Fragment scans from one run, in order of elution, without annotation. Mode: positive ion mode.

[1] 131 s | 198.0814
198.0813	100
158.0081	36
174.9725	34
84.9553	32
177.0563	32
158.9818	30
157.9756	29
176.9558	28
140.0506	28
177.0748	27
155.0728	27
180.1064	27
176.0696	24
93.0699	23

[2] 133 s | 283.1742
283.1762	100
281.1008	57
99.0436	53
89.0564	45
177.1118	40
267.1580	37
112.0425	36
264.8751	35
205.1626	34
223.0887	33
243.0531	32
279.0279	32
133.0832	31
134.0874	31

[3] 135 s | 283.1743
283.1752	100
177.1109	55
133.0844	39
271.0883	28
123.1121	25
252.0052	23
239.1531	23
256.0549	23
243.0533	22
272.8457	22
126.8998	22
225.2261	22
260.9199	20
181.0576	19

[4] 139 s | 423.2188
423.2188	100
354.0331	12
276.9962	10
367.2281	10
184.0745	10
267.0771	10
185.0783	9
375.2148	9
331.0676	9
321.8251	8
351.2032	8
181.0484	8
243.0845	8
268.1634	8

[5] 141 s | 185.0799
162.0044	100
97.9859	60
125.9850	41
137.0365	36
165.0934	34
155.0728	32
160.9507	32
112.9514	32
149.1318	32
172.0942	32
153.0580	31
167.9747	31
126.9871	29
143.9949	29

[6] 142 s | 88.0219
88.0245	100
87.0035	68

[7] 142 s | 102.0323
88.0216	100
79.0162	79
97.0256	53
75.9146	20
82.0214	15
84.9569	13
91.0249	12
100.0316	12
88.0562	5
80.0668	5
88.1159	5
88.0991	2

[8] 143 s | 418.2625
401.2367	100
133.0853	67
383.1037	26
401.2969	24
356.9036	24
145.0878	22
89.0577	21
177.1057	21
293.0517	20
83.8847	20
171.1329	20
416.2606	20
137.0596	19
190.1111	19

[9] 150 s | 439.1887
437.2309	100
439.1897	76
204.0191	11
251.1122	11
357.2113	11
386.6957	11
293.0140	11
382.0222	11
354.0955	10
365.2067	10
223.0912	10
199.0516	10
395.1542	10
426.4844	10

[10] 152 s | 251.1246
251.1235	100
215.1310	78
239.0155	63
193.0583	62
216.9223	57
227.1213	52
204.0618	50
178.0283	42
227.9520	40
155.0875	38
187.1076	37
186.0132	36
98.0350	35
173.0603	35

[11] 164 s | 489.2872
489.2880	100
133.0845	44
89.0568	30
145.0829	19
177.1131	17
239.1462	17
163.0990	15
208.1289	14
107.0678	13
279.1703	13
390.0731	13
113.0590	12
249.1062	12
178.1121	12

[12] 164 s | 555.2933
555.2948	100
553.4807	7
312.1292	6
553.7848	5
233.1199	5
121.0622	5
467.2451	5
295.0868	5
451.0613	5
367.9512	5
189.0215	5
229.0669	5
470.1720	5
323.9569	5

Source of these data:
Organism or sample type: Homo sapiens
Instrument: maXis
Preparation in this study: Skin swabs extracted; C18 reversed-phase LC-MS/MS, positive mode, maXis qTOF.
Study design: Skin swabs from Hadza people and from chimpanzees, plus environmental items such as repellents, were profiled by untargeted LC-MS/MS. The design compares skin of different body sites and species against control blanks.
Sample: material: skin swab; method: C18 reversed-phase, positive mode, maXis
Title: Skin of the Hadza - C18-LC-MS/MS Positive Polarity
